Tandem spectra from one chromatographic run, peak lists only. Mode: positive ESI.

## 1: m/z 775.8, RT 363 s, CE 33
         m/e    rel. int.
       520.5          206
       519.6         1000
       498.4           93
       497.5          374

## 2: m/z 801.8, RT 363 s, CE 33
         m/e    rel. int.
       522.4          235
       521.4         1000

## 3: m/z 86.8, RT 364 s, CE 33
         m/e    rel. int.
        87.0         1000
        86.1          107

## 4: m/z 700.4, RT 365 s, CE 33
         m/e    rel. int.
       683.4          231
       682.7          146
       681.7          255
       680.9          454
       653.7           41
       639.9           37
       551.5           30
       507.3           30
       461.3           32
       430.5          102
       429.4         1000
       385.3           30
       375.0           41
       358.5           38
       357.3          430
       339.3           41
       329.3           42
       269.2           33

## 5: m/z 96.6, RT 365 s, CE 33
         m/e    rel. int.
        96.9          198
        96.0         1000

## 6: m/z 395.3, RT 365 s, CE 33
         m/e    rel. int.
       264.8          252
       264.2           48
       152.9         1000

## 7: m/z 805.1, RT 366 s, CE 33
         m/e    rel. int.
       526.5           70
       525.6          557
       524.6          556
       523.5          447
       522.6          310
       521.5         1000
       520.5          851
       519.5          396

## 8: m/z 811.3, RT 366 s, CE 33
         m/e    rel. int.
       417.4         1000
       416.5           34

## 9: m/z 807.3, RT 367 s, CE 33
         m/e    rel. int.
       780.1          212
       775.7          453
       775.1          281
       721.6          278
       635.1          206
       551.4          994
       528.2          496
       525.2         1000
       522.6          733
       521.7          926
       519.8          234
       518.3          277
       497.6          471
       484.7          471
       365.4          210
       353.3          213
       336.8          233
       331.5          314

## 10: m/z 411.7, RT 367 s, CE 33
         m/e    rel. int.
       398.4         1000
       397.1          346
       396.2          369
       393.7          549
       384.7          242
       382.4          575
       379.3          401
       372.9          257
       370.5          438
       368.6          248
       354.4          258
       343.4          354
       326.1          338
       320.7          276
       214.3          237
       211.8          255
       195.8          316
       171.1          276

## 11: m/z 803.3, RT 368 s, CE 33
         m/e    rel. int.
       525.6           24
       524.6          182
       523.5          775
       521.6           52
       520.5          222
       519.4         1000

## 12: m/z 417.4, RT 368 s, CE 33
         m/e    rel. int.
       399.5           24
       349.2           21
       306.3           59
       305.2         1000
       176.1           40

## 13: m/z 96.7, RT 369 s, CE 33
         m/e    rel. int.
        96.8         1000
        69.0            6

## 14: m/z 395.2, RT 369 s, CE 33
         m/e    rel. int.
       265.0          217
       264.3           80
       153.0         1000

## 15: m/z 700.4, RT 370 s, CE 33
         m/e    rel. int.
       683.4         1000
       681.5           51
       680.7           40
       430.5           25
       429.4          125
       357.4           42

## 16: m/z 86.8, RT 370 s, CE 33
         m/e    rel. int.
        86.9         1000
        86.0           80

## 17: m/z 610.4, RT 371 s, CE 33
         m/e    rel. int.
       593.5           24
       592.6         1000
       591.6          663
       574.6          555
       573.6          268
       355.2          175
       336.4          252
       335.4          412
       317.3           22
       314.4          246
       313.3          431
       267.1           24
       262.4           53
       261.3          120
       243.2           33

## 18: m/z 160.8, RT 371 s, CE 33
         m/e    rel. int.
       161.1           24
       144.1           36
       143.1           53
       128.9         1000
       127.8           45

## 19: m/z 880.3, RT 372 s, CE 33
         m/e    rel. int.
       862.7          108
       861.8          297
       844.4          117
       843.4          150
       607.9          286
       606.8          153
       605.8          511
       604.9          332
       603.8          140
       602.9          137
       601.9          110
       600.6           84
       597.6           78
       580.8          134
       579.7         1000
       578.7          705
       577.7          387
       287.1          109

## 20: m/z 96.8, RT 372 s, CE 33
         m/e    rel. int.
        96.9          387
        95.9         1000

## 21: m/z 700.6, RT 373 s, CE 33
         m/e    rel. int.
       683.4         1000
       429.4           40

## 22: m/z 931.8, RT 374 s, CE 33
         m/e    rel. int.
       770.8           26
       769.7           76
       682.6          120
       681.5          403
       654.5          249
       653.5         1000
       519.5           28
       491.5           56
       405.3           21

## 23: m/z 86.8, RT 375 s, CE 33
         m/e    rel. int.
        87.0         1000
        86.1          103

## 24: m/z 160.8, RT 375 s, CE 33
         m/e    rel. int.
       144.1           31
       143.0           51
       128.9         1000
       127.9           38

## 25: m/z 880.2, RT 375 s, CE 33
         m/e    rel. int.
       861.7          351
       860.5          100
       844.5           96
       843.5          236
       607.6          175
       606.6          119
       605.7          436
       604.8          376
       603.8          123
       602.6          134
       601.6          136
       580.7          139
       579.6         1000
       578.7          773
       577.8          304
       577.0          112
       575.7           53
       287.2           72

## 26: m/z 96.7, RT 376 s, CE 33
         m/e    rel. int.
        96.8          356
        95.9         1000

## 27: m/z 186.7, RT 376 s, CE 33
         m/e    rel. int.
       172.9           25
       170.1           97
       169.0         1000
       168.2          190
       159.1           24
       158.2           28
       155.1          243
       153.9          233
       151.1           99
       141.9           21
       141.0           21
       136.9           26
       123.1           40
        87.9           52
        81.9           23

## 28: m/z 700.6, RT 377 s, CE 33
         m/e    rel. int.
       683.5         1000
       682.7           73
       429.4           47
       357.3           27

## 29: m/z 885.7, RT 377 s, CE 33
         m/e    rel. int.
       858.9           74
       857.8          152
       825.8           36
       608.5          238
       607.5         1000
       603.5           24
       579.4           48
       575.5           24
       548.5          145
       547.4          485
       283.1           86

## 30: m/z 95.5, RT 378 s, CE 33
         m/e    rel. int.
        96.0         1000
        94.9          366

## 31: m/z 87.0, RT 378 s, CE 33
         m/e    rel. int.
        86.9         1000
        85.9           47

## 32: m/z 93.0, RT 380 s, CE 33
         m/e    rel. int.
        93.0         1000
        80.9           12
        74.9            8
        61.9           19
        60.9           72

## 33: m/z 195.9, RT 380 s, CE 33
         m/e    rel. int.
       181.8           45
       178.0           24
       177.0           21
       164.0         1000
       163.0           75

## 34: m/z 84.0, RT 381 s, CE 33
         m/e    rel. int.
        83.8         1000
        55.1            1

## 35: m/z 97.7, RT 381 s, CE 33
         m/e    rel. int.
        97.9         1000
        69.1           27
        54.9            6

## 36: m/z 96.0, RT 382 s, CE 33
         m/e    rel. int.
        95.9         1000
        95.0          920

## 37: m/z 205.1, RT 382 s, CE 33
         m/e    rel. int.
       188.0           54
       187.1         1000
       186.1          629
       172.0           21
       170.1          280
       168.9          104
       159.0           30
       149.1           38

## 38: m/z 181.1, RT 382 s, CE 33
         m/e    rel. int.
       164.1           46
       163.1          327
       162.0           68
       160.9           29
       148.9          357
       147.9           39
       135.9           23
       135.0          252
       133.9         1000
       132.9          605
       132.2           63

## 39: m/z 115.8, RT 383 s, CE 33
         m/e    rel. int.
       116.0          858
        97.9           28
        96.9           98
        87.9           24
        83.9         1000
        69.9           30

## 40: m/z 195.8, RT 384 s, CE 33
         m/e    rel. int.
       181.7           42
       164.0         1000
       163.2           38

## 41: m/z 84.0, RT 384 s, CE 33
         m/e    rel. int.
        83.9         1000

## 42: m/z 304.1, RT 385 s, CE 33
         m/e    rel. int.
       287.0         1000
       286.4          200
       285.3           33
       272.0           32
       270.9           29
       199.1          204
       111.0           22

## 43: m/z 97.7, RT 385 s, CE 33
         m/e    rel. int.
        97.9         1000
        69.0           18

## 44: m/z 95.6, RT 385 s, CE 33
         m/e    rel. int.
        95.9          954
        94.9         1000

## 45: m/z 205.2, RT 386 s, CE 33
         m/e    rel. int.
       188.0           58
       187.0         1000
       186.0          523
       170.0          238
       169.1           95
       159.0           25
       148.9           32

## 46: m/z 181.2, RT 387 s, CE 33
         m/e    rel. int.
       164.0           40
       163.1          322
       162.0           91
       160.8           23
       149.0          150
       136.0           28
       135.0          289
       133.9         1000
       132.9          591
       132.0           35

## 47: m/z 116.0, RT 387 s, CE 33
         m/e    rel. int.
       115.9          985
        97.9           26
        96.9          107
        88.0           22
        87.0           37
        83.9         1000
        83.3           81
        69.9           26

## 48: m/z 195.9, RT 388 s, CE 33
         m/e    rel. int.
       181.7           49
       163.8         1000

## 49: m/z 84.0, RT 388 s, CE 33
         m/e    rel. int.
        83.8         1000
        56.0            1

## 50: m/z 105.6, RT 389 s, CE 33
         m/e    rel. int.
       105.9         1000
        88.9           70
        88.0          141
        87.0           47
        76.9           21
        72.9           81
        60.9           12
        60.0           17

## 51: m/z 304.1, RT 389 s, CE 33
         m/e    rel. int.
       286.8         1000
       286.1           73
       199.1          188

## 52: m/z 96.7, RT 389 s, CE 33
         m/e    rel. int.
        96.9         1000
        95.9          667

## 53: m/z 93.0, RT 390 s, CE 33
         m/e    rel. int.
        92.9         1000
        74.6           35
        60.9           49
        60.0            8

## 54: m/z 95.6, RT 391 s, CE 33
         m/e    rel. int.
        96.0          770
        94.9         1000

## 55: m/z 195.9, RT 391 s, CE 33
         m/e    rel. int.
       181.6           48
       163.9         1000

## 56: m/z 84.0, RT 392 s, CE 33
         m/e    rel. int.
        84.0         1000

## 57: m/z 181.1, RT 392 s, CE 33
         m/e    rel. int.
       164.1           36
       163.1          379
       162.0           58
       160.9           23
       149.0          119
       135.0          233
       134.0         1000
       132.9          608
       131.9           44

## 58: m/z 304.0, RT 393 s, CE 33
         m/e    rel. int.
       286.9         1000
       285.4           40
       199.1          176

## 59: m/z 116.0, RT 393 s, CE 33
         m/e    rel. int.
       115.9          801
        97.8           30
        96.9          106
        87.9           22
        86.9           27
        83.9         1000
        83.0           27

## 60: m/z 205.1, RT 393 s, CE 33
         m/e    rel. int.
       188.1           56
       187.1         1000
       186.1          593
       174.0           32
       169.9          249
       169.0           98
       159.0           23
       149.0           55

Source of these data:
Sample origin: Nicotiana tabacum
Material: leaf
Method: LC-MS positive ion mode, Thermo LTQ
Strain: White Burley
Project: M-CMV infected Nicotiana tabacum
